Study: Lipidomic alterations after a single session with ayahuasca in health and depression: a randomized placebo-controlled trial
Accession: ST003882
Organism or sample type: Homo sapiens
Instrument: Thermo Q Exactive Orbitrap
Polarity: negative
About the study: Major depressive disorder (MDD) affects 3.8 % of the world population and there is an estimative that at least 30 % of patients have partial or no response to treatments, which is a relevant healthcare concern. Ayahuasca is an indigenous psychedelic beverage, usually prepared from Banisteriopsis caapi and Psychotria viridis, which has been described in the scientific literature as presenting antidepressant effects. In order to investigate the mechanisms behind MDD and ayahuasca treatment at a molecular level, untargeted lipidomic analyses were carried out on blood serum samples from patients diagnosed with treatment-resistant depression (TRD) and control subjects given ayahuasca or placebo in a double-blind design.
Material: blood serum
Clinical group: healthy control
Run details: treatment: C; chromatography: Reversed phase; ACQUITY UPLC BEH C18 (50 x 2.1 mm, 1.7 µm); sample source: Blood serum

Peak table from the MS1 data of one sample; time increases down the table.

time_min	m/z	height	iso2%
12.36	413.255	2.0e5	-
12.36	228.041	1.8e5	-
12.36	126.905	1.8e5	-
12.36	447.271	1.8e5	-
12.36	425.364	1.7e5	-
12.36	391.234	1.7e5	-
12.36	415.270	1.6e5	-
12.36	371.244	1.6e5	-
12.37	227.093	4.1e5	-
12.37	137.061	2.3e5	-
12.37	514.304	2.0e5	-
12.37	302.999	1.9e5	-
12.37	329.197	1.7e5	-
12.37	621.001	1.7e5	-
12.38	341.233	3.7e5	-
12.38	670.575	2.3e5	-
12.38	478.229	2.2e5	-
12.38	443.229	2.2e5	-
12.38	211.059	1.8e5	-
12.38	135.045	1.8e5	-
12.38	145.087	1.8e5	-
12.38	415.174	1.4e5	-
12.39	141.023	2.3e5	-
12.39	359.244	2.2e5	-
12.39	418.215	2.1e5	-
12.41	341.270	3.9e5	-
12.41	319.140	3.0e5	-
12.41	233.103	2.3e5	-
12.41	149.061	2.0e5	-
12.41	371.280	1.9e5	-
12.41	413.291	1.5e5	-
12.42	427.307	1.8e5	-
12.43	473.281	3.4e5	-
12.43	211.098	3.0e5	-
12.43	459.224	2.3e5	-
12.43	475.291	2.2e5	-
12.44	341.207	2.1e5	-
12.44	281.174	2.0e5	-
12.44	277.129	1.9e5	-
12.44	248.582	1.9e5	-
12.44	313.275	1.8e5	-
12.44	247.119	1.8e5	-
12.44	459.297	1.7e5	-
12.46	359.208	4.3e5	-
12.46	299.223	3.2e5	-
12.46	495.442	2.4e5	-
12.46	469.158	2.3e5	-
12.46	129.031	2.3e5	-
12.46	353.306	2.2e5	-
12.46	131.071	2.0e5	-
12.46	323.091	1.9e5	-
12.46	337.206	1.7e5	-
12.47	255.160	2.2e5	-
12.47	353.342	2.0e5	-
12.47	275.114	1.7e5	-
12.48	198.114	3.2e5	-
12.48	125.995	3.0e5	-
12.48	206.155	2.3e5	-
12.48	269.103	2.0e5	-
12.48	351.252	2.0e5	-
12.48	264.161	1.8e5	-
12.49	127.077	3.3e5	-
12.49	481.222	2.5e5	-
12.49	517.265	1.7e5	-
12.49	253.085	1.7e5	-
12.50	229.144	3.7e5	-
12.50	257.240	2.5e5	-
12.50	380.158	2.4e5	-
12.50	182.950	1.9e5	-
12.50	273.182	1.6e5	-
12.50	508.240	1.6e5	-
12.52	313.130	3.3e5	-
12.52	241.072	2.9e5	-
12.52	317.037	1.9e5	-
12.52	383.317	1.5e5	-
12.53	487.255	2.4e5	-
12.53	501.307	2.3e5	-
12.53	716.523	1.6e5	-
12.54	437.195	2.9e5	-
12.54	284.991	2.3e5	-
12.54	145.087	2.1e5	-
12.54	399.275	1.7e5	-
12.55	422.205	2.0e5	-
12.55	369.265	2.0e5	-
12.55	475.175	1.8e5	-
12.55	425.364	1.8e5	-
12.55	329.197	1.7e5	-
12.55	424.181	1.5e5	-
12.56	297.135	2.1e5	-
12.56	150.002	2.0e5	-
12.56	397.200	1.8e5	-
12.56	355.153	1.8e5	-
12.56	447.271	1.6e5	-
12.58	126.905	2.2e5	-
12.58	687.572	2.1e5	-
12.58	194.989	2.0e5	-
12.58	225.150	1.9e5	-
12.58	411.216	1.8e5	-
12.59	410.162	3.5e5	-
12.59	379.252	2.5e5	-
12.59	243.197	2.0e5	-
12.59	670.574	1.9e5	-
12.59	225.995	1.3e5	-
12.60	464.214	1.7e5	-
12.60	457.999	1.4e5	-
12.61	517.301	1.9e5	-
12.61	287.045	1.7e5	-
12.62	108.997	3.3e5	-
12.62	141.023	2.3e5	-
12.62	297.171	2.0e5	-
12.62	197.118	1.8e5	-
12.62	353.216	1.7e5	-
12.64	379.198	2.3e5	-
12.64	395.166	1.8e5	-
12.64	355.176	1.7e5	-
12.64	501.271	1.7e5	-
12.64	280.040	1.7e5	-
12.64	409.332	1.7e5	-
12.64	523.021	1.6e5	-
12.64	467.374	1.5e5	-
12.64	295.131	1.4e5	-
12.65	311.150	2.3e5	-
12.65	436.183	2.3e5	-
12.65	509.355	1.9e5	-
12.65	387.239	1.8e5	-
12.65	491.286	1.5e5	-
12.66	531.317	2.1e5	-
12.66	255.160	2.1e5	-
12.66	241.072	2.0e5	-
12.66	438.198	1.9e5	-
12.66	383.317	1.8e5	-
12.66	425.276	1.7e5	-
12.66	101.061	1.7e5	-
12.66	455.205	1.6e5	-
12.66	204.026	1.6e5	-
12.67	184.098	3.4e5	-
12.67	197.082	2.6e5	-
12.67	139.077	2.4e5	-
12.67	253.108	2.1e5	-
12.67	323.090	2.0e5	-
12.67	128.035	1.6e5	-
12.69	494.224	2.3e5	-
12.69	284.991	2.1e5	-
12.69	279.164	1.9e5	-
12.69	483.174	1.7e5	-
12.69	293.116	1.5e5	-
12.70	508.240	1.8e5	-
12.70	447.035	1.6e5	-
12.70	716.524	1.6e5	-
12.70	297.111	1.6e5	-
12.71	343.037	2.4e5	-
12.71	282.252	1.8e5	-
12.71	517.302	1.6e5	-
12.72	283.119	2.0e5	-
12.72	382.341	2.0e5	-
12.72	367.134	1.7e5	-
12.72	240.161	1.4e5	-
12.73	311.127	2.8e5	-
12.73	353.174	2.6e5	-
12.73	452.214	2.1e5	-
12.73	385.260	1.8e5	-
12.73	406.271	1.7e5	-
12.74	367.153	3.2e5	-
12.74	383.144	3.1e5	-
12.74	536.271	2.3e5	-
12.74	424.180	2.2e5	-
12.74	443.229	1.7e5	-
12.74	291.145	1.7e5	-
12.74	742.539	1.6e5	-
12.74	137.061	1.6e5	-
12.74	253.085	1.5e5	-
12.76	313.175	3.1e5	-
12.76	380.157	2.1e5	-
12.76	492.246	1.7e5	-
12.76	245.176	1.5e5	-
12.76	150.002	1.5e5	-
12.77	432.951	2.0e5	-
12.77	129.031	1.9e5	-
12.77	371.280	1.8e5	-
12.77	186.031	1.5e5	-
12.78	473.281	2.9e5	-
12.78	314.169	2.4e5	-
12.78	467.206	2.4e5	-
12.78	391.198	2.1e5	-
12.78	434.203	2.0e5	-
12.78	487.291	1.9e5	-
12.79	445.208	2.0e5	-
12.81	307.096	3.8e5	-
12.81	478.229	2.3e5	-
12.81	206.155	2.1e5	-
12.81	352.213	1.6e5	-
12.81	397.245	1.6e5	-
12.81	141.092	1.4e5	-
12.81	341.223	1.3e5	-
12.82	360.017	2.9e5	-
12.82	425.276	2.2e5	-
12.82	127.040	1.7e5	-
12.82	403.270	1.7e5	-
12.82	302.999	1.4e5	-
12.83	355.153	2.4e5	-
12.83	297.171	2.2e5	-
12.83	421.164	1.9e5	-
12.83	257.240	1.5e5	-
12.84	497.167	4.5e5	-
12.84	231.124	2.4e5	-
12.84	465.226	2.1e5	-
12.84	409.199	1.9e5	-
12.84	496.240	1.7e5	-
12.84	464.213	1.6e5	-
12.84	323.091	1.6e5	-
12.85	334.970	2.0e5	-
12.85	469.221	1.8e5	-
12.85	425.195	1.7e5	-
12.87	409.164	3.9e5	-
12.87	297.135	1.8e5	-
12.87	377.137	1.6e5	-
12.88	309.111	3.8e5	-
12.88	335.127	2.8e5	-
12.88	439.211	2.0e5	-
12.89	206.975	3.4e5	-
12.89	423.179	3.1e5	-
12.89	397.162	2.7e5	-
12.89	335.236	2.3e5	-
12.89	486.309	1.4e5	-
12.90	260.946	3.0e5	-
12.90	392.156	2.2e5	-
12.90	351.158	2.2e5	-
12.91	365.137	4.9e5	-
12.91	339.158	2.7e5	-
12.91	437.195	2.4e5	-
12.91	179.956	2.1e5	-
12.91	447.223	2.0e5	-
12.91	313.275	1.7e5	-
12.91	341.306	1.4e5	-
12.93	369.128	3.7e5	-
12.93	396.147	3.2e5	-
12.93	337.106	1.9e5	-
12.93	435.216	1.8e5	-
12.93	420.188	1.8e5	-
12.93	561.288	1.3e5	-
12.93	352.125	1.3e5	-
12.94	399.203	1.8e5	-
12.94	361.989	1.4e5	-
12.95	353.137	4.9e5	-
12.95	153.023	2.6e5	-
12.95	321.111	2.5e5	-
12.95	339.122	1.7e5	-
12.96	222.952	3.7e5	-
12.96	337.142	3.6e5	-
12.96	451.211	3.2e5	-
12.96	325.106	2.4e5	-
12.96	455.206	1.7e5	-
12.96	356.172	1.5e5	-
12.96	267.124	1.5e5	-
12.97	293.080	2.6e5	-
12.97	369.265	1.9e5	-
12.97	295.132	1.8e5	-
12.97	291.145	1.3e5	-
12.99	295.095	2.8e5	-
12.99	155.911	2.2e5	-
12.99	208.016	1.8e5	-
12.99	405.213	1.6e5	-
13.00	351.122	3.3e5	-
13.00	395.184	2.7e5	-
13.00	778.588	2.5e5	-
13.00	230.915	2.4e5	-
13.00	247.119	1.4e5	-
13.00	349.106	1.3e5	-
13.01	171.889	5.3e5	-
13.01	341.137	3.5e5	-
13.01	397.200	2.0e5	-
13.01	357.228	1.9e5	-
13.01	381.205	1.6e5	-
13.01	253.144	1.6e5	-
13.01	217.088	1.2e5	-
13.02	279.101	2.8e5	-
13.02	146.867	2.1e5	-
13.02	415.174	1.7e5	-
13.02	101.061	1.7e5	-
13.02	341.223	1.7e5	-
13.03	349.142	3.2e5	-
13.03	325.142	3.0e5	-
13.03	323.127	2.4e5	-
13.03	259.082	2.4e5	-
13.03	200.905	2.2e5	-
13.03	453.227	2.2e5	-
13.03	380.157	2.1e5	-
13.05	243.087	2.8e5	-
13.05	511.331	2.8e5	-
13.05	320.110	2.0e5	-
13.05	494.224	1.9e5	-
13.06	173.886	3.9e5	-
13.06	411.179	3.1e5	-
13.06	144.870	2.3e5	-
13.06	200.174	1.5e5	-
13.06	397.332	1.4e5	-
13.07	177.906	1.8e5	-
13.07	651.246	1.4e5	-
13.08	509.252	2.0e5	-
13.09	470.280	4.2e5	-
13.09	489.248	2.8e5	-
13.09	367.262	2.1e5	-
13.09	561.288	1.9e5	-
13.09	301.202	1.8e5	-
13.09	343.212	1.8e5	-
13.09	141.053	1.8e5	-
13.09	256.200	1.8e5	-
13.11	173.004	4.5e5	-
13.11	197.930	4.0e5	-
13.11	130.992	3.4e5	-
13.11	381.169	2.7e5	-
13.11	412.980	2.3e5	-
13.11	182.950	2.2e5	-
13.11	111.045	1.7e5	-
13.11	363.158	1.6e5	-
13.12	618.299	4.4e5	-
13.12	491.245	2.2e5	-
13.12	206.995	2.1e5	-
13.12	182.989	1.5e5	-
13.13	297.134	2.0e5	-
13.13	229.072	1.8e5	-
13.13	131.035	1.7e5	-
13.14	172.143	2.3e5	-
13.14	531.283	2.0e5	-
13.14	211.098	1.9e5	-
13.14	196.952	1.9e5	-
13.14	283.119	1.5e5	-
13.14	295.132	1.5e5	-
13.15	380.033	4.9e5	-
13.15	141.011	3.7e5	-
13.15	323.021	2.9e5	-
13.15	716.524	1.7e5	-
13.16	325.201	2.2e5	-
13.16	443.229	1.7e5	-
13.18	441.942	3.6e5	-
13.18	390.001	3.4e5	-
13.18	387.166	3.1e5	-
13.18	145.087	2.5e5	-
13.18	159.103	2.4e5	-
13.18	363.203	2.1e5	-
13.18	423.261	1.7e5	-
13.19	359.939	3.8e5	-
13.19	305.176	3.1e5	-
13.19	282.975	3.0e5	-
13.19	547.311	2.8e5	-
13.19	140.972	2.5e5	-
13.19	159.976	2.1e5	-
13.19	247.119	2.1e5	-
13.19	429.213	2.0e5	-
13.19	367.285	1.9e5	-
13.19	296.066	1.7e5	-
13.20	141.011	4.1e5	-
13.20	468.309	3.5e5	-
13.20	365.956	2.8e5	-
13.20	307.998	2.4e5	-
13.20	257.052	2.3e5	-
13.20	385.187	2.1e5	-
13.20	357.156	2.0e5	-
13.20	457.244	1.9e5	-
13.20	245.140	1.9e5	-
13.20	357.968	1.7e5	-
13.21	338.937	3.1e5	-
13.21	125.043	2.9e5	-
13.21	225.995	2.9e5	-
13.21	203.009	2.7e5	-
13.21	299.113	2.2e5	-
13.21	135.045	2.2e5	-
13.21	937.897	1.8e5	-
13.22	100.934	2.7e5	-
13.22	475.255	2.4e5	-
13.22	670.574	2.1e5	-
13.22	207.066	1.8e5	-
13.22	401.182	1.7e5	-
13.22	158.054	1.6e5	-
13.24	332.920	3.8e5	-
13.24	444.985	3.3e5	-
13.24	414.923	3.2e5	-
13.24	496.927	2.6e5	-
13.24	406.288	2.4e5	-
13.24	517.301	2.2e5	-
13.24	255.049	2.2e5	-
13.24	125.061	2.0e5	-
13.24	341.233	1.8e5	-
13.24	417.250	1.6e5	-
13.25	615.324	4.0e5	-
13.25	345.228	2.6e5	-
13.25	241.071	2.4e5	-
13.25	526.989	2.1e5	-
13.25	378.058	1.8e5	-
13.25	348.966	1.5e5	-
13.26	301.078	3.8e5	-
13.26	483.002	2.8e5	-
13.26	187.061	2.5e5	-
13.26	286.003	2.5e5	-
13.26	250.981	2.5e5	-
13.26	194.989	2.4e5	-
13.26	172.142	2.3e5	-
13.26	225.038	2.0e5	-
13.26	376.196	1.7e5	-
13.27	239.054	4.8e5	-
